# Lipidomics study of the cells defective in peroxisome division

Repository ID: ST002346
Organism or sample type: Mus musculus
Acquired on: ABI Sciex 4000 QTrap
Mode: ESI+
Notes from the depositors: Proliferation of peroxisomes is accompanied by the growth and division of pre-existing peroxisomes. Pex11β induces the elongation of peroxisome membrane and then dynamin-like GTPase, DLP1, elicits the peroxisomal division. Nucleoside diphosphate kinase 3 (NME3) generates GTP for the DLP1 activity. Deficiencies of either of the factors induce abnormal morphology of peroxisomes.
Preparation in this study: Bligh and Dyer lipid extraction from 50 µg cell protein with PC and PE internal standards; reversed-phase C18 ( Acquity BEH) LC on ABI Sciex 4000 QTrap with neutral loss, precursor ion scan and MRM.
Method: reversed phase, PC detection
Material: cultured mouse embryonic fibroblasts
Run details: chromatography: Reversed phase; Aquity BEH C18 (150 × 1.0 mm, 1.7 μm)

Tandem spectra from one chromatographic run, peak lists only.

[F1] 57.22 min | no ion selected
592.6:4 760.7:4 774.4:4 774.8:4 786.1:3 787.7:4 787.9:4 788.5:4 788.9:3 790.4:5 790.6:8 790.8:6 791.2:8 791.5:4 792.1:5 792.3:6 813.8:100 814.2:65 814.5:32 814.8:38 814.9:49 815.3:21 815.6:15 816.0:15 816.3:12 816.6:14 816.9:9 817.2:8 817.5:5 840.7:4 842.4:5 842.6:6 843.1:10 843.5:5 844.0:5 868.7:4

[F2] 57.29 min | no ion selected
621.9:5 774.7:5 787.5:5 787.9:8 788.3:10 788.6:6 789.0:13 789.9:6 790.2:8 790.6:10 790.9:15 791.1:5 813.1:29 813.5:68 813.8:100 814.1:100 814.6:56 814.9:52 815.2:52 815.6:19 815.8:15 816.2:21 816.6:8 817.0:10 817.1:16 817.9:10 818.3:8 826.7:5 827.0:6 827.4:5 840.8:5 842.6:6 842.8:8 843.1:6 868.8:8 869.5:6

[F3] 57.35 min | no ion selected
592.9:5 772.3:3 774.7:5 774.9:3 787.8:6 788.0:5 788.2:5 788.7:9 789.0:12 789.6:5 790.5:5 791.2:5 812.7:5 813.2:30 813.7:100 814.0:95 814.3:67 814.6:53 815.0:56 815.7:12 815.9:12 816.2:12 816.4:12 816.6:12 816.9:12 817.3:5 817.4:6 817.8:8 818.0:6 842.0:5 842.6:6 842.8:6 843.2:5 843.6:6 844.0:5 844.3:5

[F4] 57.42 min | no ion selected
763.3:6 764.1:6 787.1:11 787.5:19 787.7:9 788.0:19 788.2:8 788.3:9 788.6:11 789.0:8 789.2:13 789.7:6 789.9:8 790.1:6 790.6:8 790.9:6 791.3:6 812.9:8 813.1:25 813.4:57 813.8:100 814.2:87 815.0:49 815.2:30 815.5:28 815.8:15 816.1:11 816.4:17 816.7:13 817.0:13 817.6:8 826.5:6 827.1:6 827.9:6 842.8:11 843.1:11

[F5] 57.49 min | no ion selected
484.0:4 593.8:4 733.0:4 749.8:7 762.9:6 775.0:4 775.9:4 787.1:6 787.3:11 787.8:22 788.3:6 788.6:19 788.8:13 789.1:15 789.4:11 789.8:6 790.3:13 790.8:6 791.1:6 792.8:4 812.9:9 813.1:15 813.8:100 814.3:69 814.9:44 815.2:41 815.8:15 816.2:9 816.3:11 816.7:15 817.0:11 817.8:6 842.6:9 842.7:7 843.8:6 1175.8:6

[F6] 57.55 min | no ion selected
748.9:11 753.3:7 764.8:4 775.4:4 775.7:7 786.8:7 787.2:7 787.7:33 788.0:28 788.3:20 788.5:13 789.0:20 789.7:9 790.1:7 791.0:7 813.0:28 813.6:74 814.0:100 814.5:39 814.7:33 814.9:54 815.1:37 815.3:26 815.9:22 816.2:17 816.6:11 816.9:13 817.3:9 817.6:9 817.8:9 818.1:11 827.0:7 842.0:7 843.1:7 843.2:11 844.1:11

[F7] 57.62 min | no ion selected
748.8:8 761.8:8 762.1:8 762.5:11 763.4:8 786.7:8 787.0:18 787.2:13 787.4:13 787.6:32 788.0:63 788.2:47 788.6:47 788.9:29 789.2:11 789.4:8 789.9:8 790.1:13 813.2:21 813.5:68 813.6:79 814.0:100 814.3:74 814.5:61 814.7:50 815.0:50 815.4:24 815.8:29 816.0:21 816.3:21 817.1:8 827.6:11 842.4:8 842.9:13 843.1:8 843.3:8

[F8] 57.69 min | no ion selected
468.7:6 592.7:6 689.9:6 749.3:9 776.3:6 786.4:6 787.0:9 787.4:37 787.6:34 787.9:43 788.3:37 788.6:46 789.1:26 789.6:11 790.0:17 790.6:11 791.2:6 792.8:6 813.0:14 813.5:89 813.7:80 814.0:100 814.2:91 814.5:51 814.7:66 815.0:57 815.6:23 816.0:37 816.2:17 816.7:14 817.0:11 817.5:9 818.1:6 826.7:9 843.0:9 843.4:9

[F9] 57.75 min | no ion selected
486.0:5 568.0:5 605.5:5 755.8:5 756.1:5 760.8:5 762.7:8 763.4:8 774.5:5 776.1:5 787.1:10 787.4:40 787.9:62 788.1:70 788.5:22 788.8:25 789.1:20 789.3:15 789.8:8 790.0:8 790.8:8 812.9:8 813.4:58 813.7:100 814.0:88 814.3:70 814.6:43 815.0:67 815.5:15 815.7:15 816.0:20 816.2:22 816.5:10 816.8:10 843.2:8 869.3:10

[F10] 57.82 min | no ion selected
466.0:6 634.3:6 761.3:6 763.1:6 786.8:12 787.3:24 787.6:48 787.8:61 788.1:48 788.4:33 788.6:36 788.8:39 789.0:33 789.2:24 789.4:18 789.6:12 789.8:12 790.1:12 790.4:12 813.0:15 813.3:39 813.6:61 813.8:88 814.1:100 814.8:82 815.1:45 815.4:39 815.9:21 816.2:15 816.5:12 816.8:15 843.2:12 844.0:15 868.7:9 869.9:9 895.7:9

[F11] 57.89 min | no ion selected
493.6:5 494.6:5 667.2:5 747.9:5 760.3:5 763.4:8 774.8:5 782.9:8 787.1:19 787.4:38 787.6:38 787.9:62 788.4:30 789.0:35 789.8:16 790.0:16 790.3:5 796.0:5 812.8:5 813.7:86 813.9:100 814.8:41 815.1:41 815.6:16 816.0:11 816.5:8 816.8:11 817.5:5 817.8:8 818.2:5 827.6:5 839.3:8 839.9:5 840.1:5 870.5:5 892.9:8

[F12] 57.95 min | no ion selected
593.2:5 604.3:10 748.6:5 748.8:5 749.1:5 749.8:10 760.8:5 761.9:5 762.7:10 763.0:5 763.3:5 774.5:5 775.2:5 782.8:5 786.7:5 787.2:7 787.5:24 787.8:48 788.2:36 788.7:21 789.0:26 789.7:17 790.6:7 813.3:31 813.7:83 814.0:100 814.5:38 814.6:43 814.9:52 815.2:31 815.5:17 816.0:12 816.3:7 817.0:10 817.5:7 869.4:7

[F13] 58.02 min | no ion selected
592.9:6 734.4:6 760.6:6 774.3:6 774.9:16 782.9:6 787.3:28 787.6:25 787.8:25 788.2:31 788.6:25 789.0:31 789.4:12 789.9:6 790.4:12 790.7:6 791.0:9 800.8:6 812.8:6 813.0:19 813.6:75 813.9:97 814.1:100 814.5:56 814.9:62 815.6:19 815.9:25 816.3:9 816.4:19 816.7:6 817.0:12 827.3:6 828.9:6 843.8:6 853.9:6 868.6:6

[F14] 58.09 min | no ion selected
480.6:7 483.8:7 592.4:7 606.5:7 644.9:7 693.1:7 734.4:7 734.8:7 748.8:7 760.2:7 762.1:7 762.6:10 762.9:7 786.8:7 787.1:10 787.6:34 787.8:55 788.0:69 788.2:34 788.5:10 788.7:31 789.0:21 789.3:14 789.7:10 790.3:14 813.1:14 813.5:69 813.9:100 814.4:62 814.8:52 815.2:24 815.4:31 815.9:28 816.2:10 816.5:7 817.5:7

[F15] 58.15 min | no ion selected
462.6:4 583.6:8 592.8:8 593.0:8 733.2:12 758.0:8 760.8:16 763.5:8 775.1:8 787.0:12 787.2:16 787.7:36 787.9:32 788.2:16 788.6:16 788.8:32 789.1:28 789.7:12 790.2:8 791.2:8 802.1:8 813.1:16 813.4:48 813.7:96 814.0:100 814.6:40 814.9:64 815.3:24 815.8:20 816.2:8 816.4:16 816.6:8 868.7:8 869.0:8 888.9:8 894.3:8

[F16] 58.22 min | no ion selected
592.3:11 593.6:11 604.8:17 657.0:11 706.9:11 733.6:11 750.5:11 760.6:11 763.3:11 774.5:11 781.7:11 787.2:11 787.7:44 788.1:39 788.3:22 788.5:50 788.8:50 789.0:28 789.5:11 790.3:11 790.4:11 812.8:11 813.0:28 813.4:56 813.8:72 813.9:83 814.3:100 814.6:56 814.8:78 815.2:33 815.5:22 815.7:22 815.9:17 816.5:11 821.7:11 842.6:11

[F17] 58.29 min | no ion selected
593.0:11 747.0:11 750.0:11 763.5:11 787.2:11 787.4:22 787.7:22 788.2:17 788.4:28 788.6:17 788.9:33 789.2:28 789.6:11 790.1:11 812.9:17 813.3:39 813.5:72 813.7:78 814.0:100 814.2:100 814.5:33 814.7:56 815.0:44 815.7:17 815.9:28 816.2:11 816.7:17 817.0:11 840.7:11 841.0:6 841.4:6 842.7:11 842.9:6 854.3:11 857.8:11 868.7:11

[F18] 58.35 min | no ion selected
604.5:12 733.3:12 735.5:19 749.0:12 749.9:12 760.3:19 787.0:19 787.4:25 787.8:44 788.1:38 788.5:31 788.8:31 789.7:19 790.6:25 809.3:12 813.1:12 813.4:50 813.5:81 813.9:100 814.4:75 814.7:69 815.0:31 815.2:31 815.4:31 815.8:25 816.2:12 818.0:12 832.1:12 857.6:12 868.3:25 868.6:12 868.9:12 876.3:25 894.7:12 990.1:12 1082.3:12

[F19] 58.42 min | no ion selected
579.0:10 592.4:10 592.6:10 593.5:19 603.9:10 605.3:10 671.5:10 707.7:10 747.0:10 748.5:10 760.6:14 761.0:10 786.2:10 787.6:33 787.8:29 788.3:19 788.5:14 788.9:14 789.2:14 791.9:14 812.9:10 813.1:19 813.4:38 813.7:52 814.1:100 814.4:43 814.7:38 815.0:19 815.3:19 815.7:14 816.0:10 816.2:10 816.5:10 816.9:10 817.2:10 843.6:14

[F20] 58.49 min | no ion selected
735.3:23 748.9:15 760.6:15 774.8:15 777.2:15 787.1:15 787.4:46 787.8:31 788.1:23 788.3:15 788.8:23 789.7:15 790.9:23 812.7:15 813.2:31 813.5:31 813.6:46 813.9:62 814.1:100 814.5:54 814.7:77 814.9:92 815.3:23 815.5:23 815.8:15 816.3:15 816.8:15 828.3:15 843.0:15 856.9:15 869.9:15 888.2:15 932.1:15 968.0:15 1090.5:15 1122.2:15

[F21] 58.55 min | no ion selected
402.5:10 548.7:20 605.3:30 726.8:20 761.5:20 787.5:20 787.8:40 788.0:60 788.4:20 788.7:40 789.2:30 789.6:20 791.0:20 801.4:20 808.4:20 813.0:20 813.4:60 813.6:70 813.7:100 814.1:80 814.4:50 814.8:70 815.2:40 815.4:30 815.8:30 816.2:10 816.5:20 843.0:20 846.9:20 853.7:20 857.3:30 868.7:20 869.7:20 894.8:20 963.3:20 1111.8:20

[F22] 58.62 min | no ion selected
607.3:17 636.9:17 706.2:17 748.1:17 748.9:17 760.8:17 762.8:17 774.8:25 787.6:17 788.1:33 788.7:17 789.1:17 813.0:17 813.1:25 813.5:50 813.9:100 814.2:42 814.5:33 815.0:42 815.5:17 815.9:25 816.1:17 817.5:17 826.2:25 830.4:17 831.2:17 842.3:17 846.5:17 853.1:17 863.9:17 869.1:17 869.6:17 894.9:17 895.8:17 904.1:17 911.4:17

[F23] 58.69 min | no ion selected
474.7:29 556.7:29 604.6:29 604.9:43 606.0:29 636.8:29 761.2:29 786.7:29 787.4:29 787.6:43 788.0:43 788.4:57 788.6:43 788.8:29 813.1:29 813.4:57 813.7:100 814.0:86 814.2:86 814.4:86 814.8:29 815.1:29 816.0:29 816.2:29 817.1:29 826.9:29 828.6:29 831.4:29 852.2:29 852.7:29 856.3:29 856.8:29 868.7:43 878.7:29 882.7:29 957.0:29

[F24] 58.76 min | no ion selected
432.2:33 452.0:22 461.8:22 548.0:22 592.4:22 647.0:22 749.0:22 760.8:22 762.9:22 787.7:22 787.9:44 788.3:22 788.7:22 800.4:22 813.0:22 813.1:44 813.5:78 813.7:100 813.9:89 814.1:56 814.7:22 815.0:78 816.0:22 816.7:22 817.2:22 817.5:44 824.8:22 848.0:22 850.7:22 852.8:33 853.5:22 854.0:22 857.9:22 869.0:22 876.3:22 894.8:22

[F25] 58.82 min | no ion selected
405.6:33 592.4:33 592.8:50 604.2:33 604.6:33 707.8:33 744.6:33 762.3:33 775.4:33 785.8:33 789.1:50 790.1:33 795.0:33 798.9:50 800.5:33 803.0:33 813.4:67 813.6:100 813.8:67 814.0:100 814.2:100 814.4:67 814.8:50 815.1:33 815.3:33 817.0:33 842.7:33 846.4:33 846.9:33 853.8:33 856.3:50 860.3:33 868.8:50 869.0:33 908.3:33 1062.9:33

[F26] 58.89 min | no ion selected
439.3:40 748.7:40 758.6:40 760.9:40 777.1:40 780.6:40 787.5:40 790.5:40 798.8:40 812.9:40 813.4:100 813.7:80 813.8:100 814.2:100 814.6:40 816.6:20 817.7:20 825.9:20 826.3:20 826.5:20 826.8:20 827.0:20 827.3:20 827.6:20 828.2:20 828.6:40 829.9:20 830.5:40 831.0:40 832.0:40 843.6:40 846.9:40 847.3:40 858.4:40 869.5:40 894.4:40

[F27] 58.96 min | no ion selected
458.6:20 466.6:20 509.1:40 592.9:40 604.1:40 604.8:40 605.2:40 723.4:60 787.5:40 788.0:40 788.3:40 788.5:40 801.2:40 801.5:80 801.8:40 802.9:40 813.2:40 813.6:80 813.8:80 814.1:80 814.4:100 814.8:40 815.3:60 815.9:40 817.1:40 826.5:20 826.7:20 827.0:20 828.3:40 830.1:40 831.0:60 841.2:60 847.0:40 952.0:40 1117.0:40 1173.4:40

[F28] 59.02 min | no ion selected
592.4:67 604.4:50 604.6:50 721.2:33 747.1:33 750.0:33 758.6:33 777.2:33 782.5:33 787.5:33 788.3:33 788.5:33 788.7:50 799.5:50 800.2:33 800.9:33 802.4:67 813.5:83 813.8:100 813.9:67 814.2:67 814.4:50 814.6:67 814.9:83 815.2:33 816.2:50 817.1:17 817.5:17 825.0:50 842.7:33 846.9:33 847.2:33 857.5:33 857.7:33 869.8:33 911.6:33

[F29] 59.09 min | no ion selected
487.8:33 592.2:33 604.3:33 604.5:50 605.0:33 774.5:33 776.8:33 787.3:33 787.5:50 787.9:50 788.1:50 788.5:33 789.4:33 801.1:67 802.3:33 806.0:33 813.3:67 813.5:33 813.9:100 814.4:33 814.9:50 815.3:33 816.6:67 818.9:17 822.5:17 825.8:17 826.8:33 827.0:33 830.4:33 847.1:33 853.1:50 854.1:33 857.6:50 859.1:33 925.8:33 1082.3:33

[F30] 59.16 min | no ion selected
540.3:43 592.0:29 604.4:29 605.7:29 664.4:29 720.8:29 734.7:29 739.6:29 746.5:29 748.6:29 774.5:29 774.8:29 786.5:29 787.4:29 787.9:29 788.1:29 788.7:29 789.0:43 789.3:29 800.6:29 802.7:29 813.7:100 814.0:57 814.6:29 814.8:57 815.1:29 815.4:43 815.8:29 827.1:29 828.4:29 829.2:29 830.4:29 856.4:29 856.7:57 868.6:29 882.3:29

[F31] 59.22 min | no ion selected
517.1:33 592.7:50 594.3:33 604.4:33 604.6:33 606.8:33 761.0:33 787.6:33 789.0:33 790.4:33 800.9:33 801.7:50 802.1:33 813.4:67 813.7:67 814.0:83 814.5:67 814.8:33 815.1:100 815.7:17 816.9:33 817.2:17 820.6:17 822.1:17 822.7:33 823.9:17 826.6:17 826.8:33 827.1:50 829.1:50 847.3:33 852.0:33 969.1:33 978.0:33 1085.3:33 1118.1:33

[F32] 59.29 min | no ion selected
401.2:40 468.5:40 473.2:40 592.5:40 592.8:60 604.7:40 676.8:40 749.2:40 760.6:40 761.1:60 761.7:100 762.6:40 762.8:40 787.8:60 796.8:40 800.9:60 801.2:40 802.9:40 804.7:60 813.0:40 813.5:40 813.8:60 813.9:80 814.5:40 814.9:40 815.2:40 815.4:60 815.8:60 816.7:40 828.5:40 829.7:40 830.4:40 830.9:40 856.6:80 856.8:60 857.0:80

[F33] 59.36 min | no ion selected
592.7:25 605.6:25 674.4:25 721.5:25 733.8:25 755.5:25 759.2:25 763.3:25 787.8:25 788.8:100 801.0:38 801.9:25 802.7:75 803.0:50 803.7:25 813.3:25 813.4:38 814.0:50 814.4:38 814.7:50 815.1:38 815.5:25 815.8:25 815.9:38 817.5:25 827.2:25 827.8:25 828.8:25 829.1:25 829.5:25 830.1:50 831.0:25 831.7:25 832.1:25 858.9:25 879.0:38

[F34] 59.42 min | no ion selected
439.7:40 546.9:40 596.9:40 604.8:60 744.9:40 760.9:40 774.6:80 787.2:40 789.3:40 792.2:40 800.4:60 800.6:40 800.8:60 801.8:60 802.4:40 802.9:60 803.1:60 803.3:40 804.0:40 804.3:40 813.4:60 814.0:100 814.2:80 814.6:80 815.5:40 816.0:40 816.3:60 816.9:40 817.6:40 823.0:40 826.9:40 828.0:40 831.7:40 842.1:40 844.0:40 921.4:60

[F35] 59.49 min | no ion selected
406.6:25 592.4:50 593.0:50 604.8:50 605.3:50 678.6:50 707.6:50 775.8:50 797.6:50 799.9:50 800.9:50 801.1:50 802.5:50 802.7:75 803.0:75 803.3:75 803.6:75 803.8:50 804.3:50 813.5:75 813.7:50 813.9:75 814.1:100 814.5:50 814.9:50 815.9:100 816.2:50 822.7:50 826.9:50 827.5:50 830.1:50 830.5:50 831.1:75 831.8:50 857.3:50 906.8:75

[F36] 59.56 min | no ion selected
496.4:50 510.3:50 604.7:50 677.2:50 691.7:75 718.8:50 760.9:50 777.2:50 787.3:50 787.8:50 789.0:50 800.8:75 801.0:50 802.5:75 802.7:75 802.9:50 803.4:75 803.7:50 804.2:50 805.0:50 813.8:50 814.1:50 814.5:50 815.7:100 816.0:75 816.9:50 828.6:75 829.0:50 830.1:50 830.9:50 842.1:50 854.6:50 876.7:50 896.8:50 905.2:50 1013.4:50

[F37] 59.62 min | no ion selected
593.0:33 604.4:50 604.7:33 605.0:50 605.7:33 693.9:33 746.1:33 786.6:33 787.3:33 788.4:50 800.3:33 800.9:33 801.2:33 801.7:33 802.1:33 802.4:50 802.7:67 802.8:100 803.3:33 803.8:50 804.3:33 804.5:33 813.7:33 813.9:67 814.2:33 814.6:33 815.5:50 815.7:33 817.0:33 818.0:33 822.7:33 828.2:33 829.0:33 829.3:50 829.6:33 829.8:50

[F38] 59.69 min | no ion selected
463.1:33 572.9:33 604.4:33 639.8:33 732.5:33 760.9:33 774.5:33 774.9:33 777.1:33 800.3:33 801.6:50 802.1:33 802.6:100 802.9:100 803.1:100 803.3:50 803.6:67 804.1:33 805.2:33 813.7:83 814.5:33 815.8:67 816.1:50 816.5:50 816.8:50 817.1:33 827.5:33 828.3:33 828.6:33 829.0:67 829.2:50 829.4:33 830.0:50 830.9:50 853.0:33 853.2:33

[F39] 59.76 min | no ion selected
592.3:33 592.8:33 593.0:50 634.6:33 724.7:33 749.2:67 758.9:33 791.5:33 800.7:33 801.4:50 802.4:100 802.6:83 802.8:83 803.0:67 803.2:67 803.5:33 803.8:67 804.2:67 804.5:33 806.2:33 809.1:33 813.8:33 814.4:33 815.6:33 815.8:33 823.7:33 827.6:33 827.9:50 828.1:50 828.3:50 828.5:33 828.8:50 829.0:67 829.2:50 829.6:50 830.1:33

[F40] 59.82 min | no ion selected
462.3:22 496.4:22 531.7:22 607.3:22 732.9:22 760.4:22 776.8:33 778.2:22 800.8:22 801.9:33 802.2:22 802.7:56 802.9:100 803.2:56 803.4:33 803.8:56 804.1:56 804.5:22 804.6:33 805.4:22 806.0:22 806.2:44 813.7:33 816.6:22 816.9:22 821.5:22 827.0:22 827.3:22 828.1:22 828.7:22 829.0:33 829.2:33 829.7:33 880.0:33 944.9:33 1026.2:33
